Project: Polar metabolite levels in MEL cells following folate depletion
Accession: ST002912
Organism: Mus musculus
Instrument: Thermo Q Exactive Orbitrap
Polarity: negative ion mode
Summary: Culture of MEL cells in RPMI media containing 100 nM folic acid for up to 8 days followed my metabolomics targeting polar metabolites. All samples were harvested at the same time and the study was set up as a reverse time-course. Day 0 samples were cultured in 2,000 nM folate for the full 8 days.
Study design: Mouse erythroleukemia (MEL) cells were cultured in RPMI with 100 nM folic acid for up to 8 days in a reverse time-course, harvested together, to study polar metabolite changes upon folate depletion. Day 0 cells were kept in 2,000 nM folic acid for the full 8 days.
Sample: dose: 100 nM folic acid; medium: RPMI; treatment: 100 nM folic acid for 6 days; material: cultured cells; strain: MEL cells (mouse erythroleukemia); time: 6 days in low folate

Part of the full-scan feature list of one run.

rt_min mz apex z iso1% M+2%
1.62 392.763 1.0e5 - - -
1.62 378.747 1.0e5 - - -
1.62 787.540 9.1e4 - - -
1.62 871.542 8.9e4 - - -
1.62 488.759 8.7e4 - - -
1.62 94.984 7.5e4 - - -
1.62 743.492 7.1e4 - - -
1.62 880.520 6.8e4 - - -
1.62 455.251 6.8e4 - - -
1.64 945.363 4.7e5 1 62 25
1.64 232.925 4.3e5 - - -
1.64 736.498 4.1e5 1 41 -
1.64 758.505 2.8e5 1 48 -
1.64 892.578 2.1e5 1 76 -
1.64 395.249 1.7e5 - - -
1.64 393.375 1.6e5 - - -
1.64 894.592 1.5e5 1 57 -
1.64 381.233 1.1e5 - - -
1.64 439.275 1.0e5 - - -
1.64 804.546 9.8e4 - - -
1.64 698.519 9.0e4 - - -
1.64 435.235 8.5e4 - - -
1.64 445.371 7.3e4 - - -
1.64 173.958 6.7e4 - - -
1.64 873.557 6.2e4 - - -
1.64 864.547 5.7e4 - - -
1.64 353.217 5.3e4 - - -
1.66 868.578 4.9e5 1 50 -
1.66 367.360 4.3e5 1 30 -
1.66 307.196 3.5e5 1 21 -
1.66 746.515 3.3e5 - - -
1.66 339.328 3.0e5 1 30 -
1.66 866.563 3.0e5 1 54 -
1.66 732.487 2.9e5 1 43 25
1.66 788.527 2.7e5 1 49 -
1.66 840.548 2.6e5 1 42 -
1.66 816.546 2.6e5 1 40 -
1.66 273.128 2.3e5 - - -
1.66 337.312 2.0e5 - - -
1.66 363.328 1.4e5 - - -
1.66 830.597 1.3e5 1 57 -
1.66 828.582 1.3e5 1 59 -
1.66 671.469 1.2e5 - - -
1.66 534.490 1.2e5 - - -
1.66 852.584 9.8e4 - - -
1.66 353.344 9.5e4 - - -
1.66 421.228 9.3e4 - - -
1.66 826.567 8.6e4 - - -
1.66 425.259 7.6e4 - - -
1.66 411.243 6.8e4 - - -
1.66 88.063 5.6e4 - - -
1.66 383.355 5.2e4 - - -
1.69 760.522 4.7e5 - - -
1.69 842.563 4.5e5 1 49 -
1.69 806.598 4.4e5 1 48 13
1.69 722.519 4.1e5 1 54 -
1.69 861.557 3.3e5 1 46 27
1.69 309.281 2.9e5 - - -
1.69 778.568 2.9e5 1 52 29
1.69 806.561 2.4e5 1 57 -
1.69 786.537 2.4e5 - - -
1.69 750.552 2.3e5 1 39 41
1.69 870.594 2.3e5 1 47 -
1.69 720.502 2.2e5 1 51 -
1.69 351.223 1.9e5 - - -
1.69 724.534 1.9e5 1 42 -
1.69 714.514 1.6e5 1 39 -
1.69 832.576 1.5e5 1 49 -
1.69 854.599 1.5e5 - - -
1.69 337.207 1.4e5 - - -
1.69 323.191 1.4e5 - - -
1.69 353.202 1.3e5 - - -
1.69 778.531 1.2e5 - - -
1.69 673.487 1.1e5 1 61 -
1.69 645.454 1.1e5 - - -
1.69 742.544 1.0e5 - - -
1.69 555.276 1.0e5 - - -
1.69 688.498 9.9e4 - - -
1.69 305.217 9.4e4 - - -
1.69 689.481 8.6e4 - - -
1.69 699.501 8.4e4 - - -
1.69 509.290 8.0e4 - - -
1.69 91.178 7.7e4 - - -
1.69 297.281 7.6e4 - - -
1.69 834.591 7.5e4 - - -
1.69 571.168 7.2e4 - - -
1.69 663.465 5.6e4 - - -
1.69 91.176 5.5e4 - - -
1.69 88.062 4.8e4 - - -
1.69 84.949 4.0e4 - - -
1.71 790.530 4.0e5 1 44 -
1.71 536.506 2.6e5 1 50 -
1.71 804.583 2.2e5 1 47 -
1.71 279.165 2.2e5 - - -
1.71 329.250 2.0e5 1 33 -
1.71 305.250 1.8e5 - - -
1.71 415.345 1.5e5 - - -
1.71 832.612 1.3e5 - - -
1.71 307.265 1.2e5 - - -
1.71 367.217 1.0e5 - - -
1.71 716.529 1.0e5 - - -
1.71 314.079 1.0e5 - - -
1.71 814.529 9.4e4 - - -
1.71 700.535 9.3e4 - - -
1.71 483.275 8.2e4 - - -
1.71 397.228 7.7e4 - - -
1.71 315.076 7.4e4 - - -
1.71 856.614 7.2e4 - - -
1.71 813.555 7.0e4 - - -
1.71 752.520 6.7e4 - - -
1.71 562.523 6.5e4 - - -
1.71 327.292 5.2e4 - - -
1.74 303.234 4.6e5 1 23 -
1.74 389.329 3.4e5 1 21 -
1.74 279.234 3.2e5 1 21 -
1.74 327.234 3.2e5 1 25 -
1.74 301.218 2.0e5 - - -
1.74 291.201 1.7e5 - - -
1.74 343.171 1.3e5 - - -
1.74 435.959 1.2e5 - - -
1.74 436.246 1.0e5 - - -
1.74 295.265 1.0e5 - - -
1.74 763.568 1.0e5 - - -
1.74 329.307 9.3e4 - - -
1.74 339.165 7.4e4 - - -
1.74 313.276 7.1e4 - - -
1.76 128.036 3.5e5 - - -
1.76 267.234 3.2e5 1 19 -
1.76 277.185 2.4e5 - - -
1.76 388.157 2.0e5 1 31 -
1.76 644.603 2.0e5 1 42 -
1.76 390.241 1.9e5 - - -
1.76 361.134 1.8e5 - - -
1.76 254.221 1.6e5 - - -
1.76 768.536 1.0e5 - - -
1.76 325.149 8.9e4 - - -
1.76 417.360 8.8e4 - - -
1.76 741.533 8.0e4 - - -
1.76 530.290 7.8e4 - - -
1.76 554.292 7.7e4 - - -
1.76 855.603 7.6e4 - - -
1.76 301.167 7.5e4 - - -
1.76 780.546 6.8e4 - - -
1.76 618.587 6.6e4 - - -
1.76 874.625 6.6e4 - - -
1.76 341.181 6.1e4 - - -
1.78 528.275 3.1e5 1 31 -
1.78 280.953 2.7e5 - - -
1.78 269.213 2.3e5 1 19 -
1.78 297.245 2.2e5 - - -
1.78 218.987 1.3e5 - - -
1.78 646.619 1.2e5 1 52 -
1.78 225.187 1.1e5 - - -
1.78 327.165 1.1e5 - - -
1.78 235.171 1.0e5 - - -
1.78 643.293 1.0e5 - - -
1.78 196.985 9.2e4 - - -
1.78 568.271 8.6e4 - - -
1.78 645.308 8.2e4 - - -
1.78 447.136 7.9e4 - - -
1.78 279.128 7.5e4 - - -
1.78 552.275 7.4e4 - - -
1.78 311.224 6.4e4 - - -
1.78 506.290 6.1e4 - - -
1.78 307.157 5.5e4 - - -
1.78 263.129 5.5e4 - - -
1.78 125.036 4.8e4 - - -
1.78 335.224 4.6e4 - - -
1.81 219.176 3.7e5 1 18 -
1.81 223.029 3.4e5 - - -
1.81 291.125 3.4e5 2 47 -
1.81 221.155 2.1e5 - - -
1.81 213.187 1.9e5 - - -
1.81 241.057 1.8e5 - - -
1.81 248.081 1.4e5 - - -
1.81 311.127 1.2e5 - - -
1.81 524.301 1.2e5 - - -
1.81 437.269 9.0e4 - - -
1.81 313.239 9.0e4 - - -
1.81 291.161 6.5e4 - - -
1.81 251.166 4.8e4 - - -
1.83 271.229 3.5e5 - - -
1.83 309.173 3.2e5 1 21 -
1.83 619.293 2.8e5 1 39 -
1.83 240.059 2.3e5 - - -
1.83 621.309 1.9e5 1 39 -
1.83 236.106 1.7e5 - - -
1.83 526.259 1.3e5 - - -
1.83 467.280 1.3e5 - - -
1.83 462.301 1.1e5 - - -
1.85 163.062 3.8e5 - - -
1.85 168.990 3.8e5 - - -
1.85 212.980 2.3e5 - - -
1.85 195.140 1.1e5 - - -
1.85 236.097 8.3e4 - - -
1.85 500.280 8.1e4 - - -
1.85 299.203 8.0e4 - - -
1.85 244.138 7.9e4 - - -
1.85 628.330 6.4e4 - - -
1.85 606.344 5.7e4 - - -
1.85 220.147 5.6e4 - - -
1.85 237.150 5.3e4 - - -
1.88 599.323 4.8e5 1 31 -
1.88 597.307 3.9e5 1 33 -
1.88 478.296 3.3e5 1 30 -
1.88 193.091 2.5e5 - - -
1.88 435.253 1.9e5 - - -
1.88 464.317 1.8e5 1 29 -
1.88 482.256 1.8e5 2 54 -
1.88 571.292 1.7e5 - - -
1.88 211.135 1.4e5 - - -
1.88 325.167 1.3e5 - - -
1.88 480.312 1.1e5 - - -
1.88 522.285 1.1e5 - - -
1.88 580.329 9.7e4 - - -
1.88 285.208 8.9e4 - - -
1.88 353.235 8.8e4 - - -
1.88 423.290 8.7e4 - - -
1.88 213.150 8.1e4 - - -
1.88 288.128 7.9e4 - - -
1.88 229.055 7.6e4 - - -
1.88 569.276 7.5e4 - - -
1.88 197.119 7.4e4 - - -
1.88 341.162 7.2e4 - - -
1.88 223.135 6.9e4 - - -
1.88 410.241 6.8e4 - - -
1.88 377.235 6.7e4 - - -
1.88 207.140 6.2e4 - - -
1.88 315.255 6.0e4 - - -
1.88 243.197 5.9e4 - - -
1.88 457.235 5.4e4 - - -
1.88 617.277 4.6e4 - - -
1.88 197.155 4.4e4 - - -
1.88 327.219 4.4e4 - - -
1.90 282.208 4.7e5 1 24 -
1.90 496.270 2.1e5 1 29 -
1.90 481.248 1.6e5 2 55 -
1.90 329.235 1.2e5 - - -
1.90 313.166 1.1e5 - - -
1.90 267.161 6.2e4 - - -
1.90 209.155 6.2e4 - - -
1.90 595.292 5.9e4 - - -
1.90 323.151 5.7e4 - - -
1.90 494.255 5.7e4 - - -
1.90 468.240 5.5e4 - - -
1.90 261.150 5.3e4 - - -
1.90 283.156 5.0e4 - - -
1.90 281.177 4.2e4 - - -
1.93 436.285 2.6e5 1 26 -
1.93 253.145 2.6e5 - - -
1.93 329.191 1.6e5 - - -
1.93 570.381 7.0e4 - - -
1.93 287.224 6.2e4 - - -
1.95 409.238 3.5e5 - - -
1.95 542.348 3.3e5 1 35 -
1.95 554.313 2.6e5 1 25 -
1.95 452.280 2.4e5 1 28 -
1.95 281.060 2.1e5 - - -
1.95 209.095 1.9e5 - - -
1.95 568.365 1.5e5 1 40 -
1.95 268.193 1.4e5 - - -
1.95 313.130 1.2e5 - - -
1.95 270.208 9.4e4 - - -
1.95 604.328 9.3e4 - - -
1.95 395.259 9.3e4 - - -
1.95 295.156 9.2e4 - - -
1.95 255.125 9.0e4 - - -
1.95 299.151 8.8e4 - - -
1.95 153.093 8.3e4 - - -
1.95 299.187 7.4e4 - - -
1.95 450.265 7.3e4 - - -
1.95 235.134 7.3e4 - - -
1.95 540.332 6.7e4 - - -
1.95 407.222 6.7e4 - - -
1.95 483.262 6.4e4 - - -
1.95 572.295 6.0e4 - - -
1.95 191.108 5.7e4 - - -
1.95 297.172 5.6e4 - - -
1.95 381.206 5.3e4 - - -
1.95 568.328 4.5e4 - - -
1.95 359.173 4.3e4 - - -
1.97 149.010 3.5e5 - - -
1.97 223.182 2.5e5 - - -
1.97 163.113 1.7e5 - - -
1.97 155.108 1.2e5 - - -
1.97 229.145 1.0e5 - - -
1.97 199.135 8.6e4 - - -
1.97 311.151 8.0e4 - - -
1.97 274.125 7.3e4 - - -
1.97 215.166 7.2e4 - - -
1.97 894.592 7.1e4 - - -
1.97 343.142 6.3e4 - - -
1.97 542.312 5.7e4 - - -
1.97 327.147 5.7e4 - - -
1.97 387.204 5.6e4 - - -
1.97 357.193 5.1e4 - - -
2.00 270.118 4.5e5 - - -
2.00 241.109 1.4e5 - - -
2.00 185.075 1.0e5 - - -
2.00 149.098 9.6e4 - - -
2.00 249.033 8.5e4 - - -
2.00 317.162 8.3e4 - - -
2.00 225.150 7.2e4 - - -
2.00 201.023 7.2e4 - - -
2.00 570.345 6.7e4 - - -
2.00 168.082 6.3e4 - - -
2.00 466.332 5.5e4 - - -
2.02 202.091 2.9e5 - - -
2.02 271.120 2.8e5 - - -
2.02 214.182 2.2e5 - - -
2.02 329.162 1.5e5 - - -
2.02 178.067 1.3e5 - - -
2.02 177.093 1.2e5 - - -
2.02 211.098 1.1e5 - - -
2.02 183.140 6.0e4 - - -
2.02 292.193 5.2e4 - - -
2.02 99.045 5.2e4 - - -
2.05 240.161 4.1e5 1 15 -
2.05 283.192 3.4e5 1 19 -
2.05 528.296 1.8e5 - - -
2.05 106.041 1.7e5 - - -
2.05 132.057 1.4e5 - - -
2.05 109.041 1.2e5 - - -
2.05 155.072 1.0e5 - - -
2.05 199.044 9.3e4 - - -
2.05 299.115 7.6e4 - - -
2.05 267.125 7.3e4 - - -
2.05 248.990 6.6e4 - - -
2.05 959.027 6.3e4 - - -
2.05 357.157 5.3e4 - - -
2.07 239.093 2.5e5 - - -
2.07 169.124 1.4e5 - - -
2.07 285.135 1.2e5 - - -
2.07 238.109 8.7e4 - - -
2.07 167.108 7.2e4 - - -
2.07 227.130 7.1e4 - - -
2.07 341.282 5.0e4 - - -
2.07 170.119 4.9e4 - - -
2.07 343.214 4.3e4 - - -
2.09 89.043 2.7e5 - - -
2.09 141.093 2.4e5 - - -
2.09 273.099 2.1e5 - - -
2.09 291.182 1.6e5 - - -
2.09 163.077 7.6e4 - - -
2.09 283.120 7.3e4 - - -
2.09 139.077 7.3e4 - - -
2.09 351.035 5.6e4 - - -
2.09 151.077 3.6e4 - - -
2.12 195.103 3.5e5 - - -
2.12 151.113 2.5e5 - - -
2.12 315.146 1.4e5 - - -
2.12 263.635 1.3e5 - - -
2.12 188.076 1.1e5 - - -
2.12 287.151 8.7e4 - - -
2.12 225.008 6.9e4 - - -
2.12 185.098 5.4e4 - - -
2.12 277.157 5.3e4 - - -
2.14 232.925 1.6e5 - - -
2.14 262.627 1.3e5 2 53 -
2.14 331.141 1.1e5 - - -
2.14 213.114 9.9e4 - - -
2.14 524.245 9.6e4 - - -
2.14 258.118 6.9e4 - - -
2.14 258.030 4.9e4 - - -
2.14 271.083 4.6e4 - - -
2.14 271.156 4.2e4 - - -
2.14 183.067 3.6e4 - - -
2.17 171.103 3.5e5 - - -
2.17 344.037 3.2e5 - - -
2.17 228.161 2.8e5 - - -
2.17 378.243 2.5e5 1 23 -
2.17 431.231 2.5e5 - - -
2.17 243.172 2.0e5 - - -
2.17 287.115 1.7e5 - - -
2.17 229.109 1.7e5 - - -
2.17 300.159 1.4e5 - - -
2.17 199.770 1.3e5 - - -
2.17 285.127 1.3e5 - - -
2.17 257.140 1.3e5 - - -
2.17 288.183 1.1e5 - - -
2.17 201.114 1.1e5 - - -
2.17 152.535 9.7e4 - - -
2.17 269.177 8.7e4 - - -
2.17 159.085 8.7e4 - - -
2.17 317.125 8.0e4 - - -
2.17 345.157 7.4e4 - - -
2.17 170.029 6.9e4 - - -
2.17 269.104 6.3e4 - - -
2.17 331.178 6.0e4 - - -
2.17 329.126 6.0e4 - - -
2.17 225.114 5.5e4 - - -
2.17 125.061 4.7e4 - - -
2.17 223.029 4.2e4 - - -
2.17 125.900 4.2e4 - - -
2.17 315.110 3.7e4 - - -
2.19 157.088 4.6e5 - - -
2.19 215.093 4.5e5 - - -
2.19 111.045 3.8e5 - - -
2.19 127.077 2.5e5 - - -
2.19 273.135 2.5e5 - - -
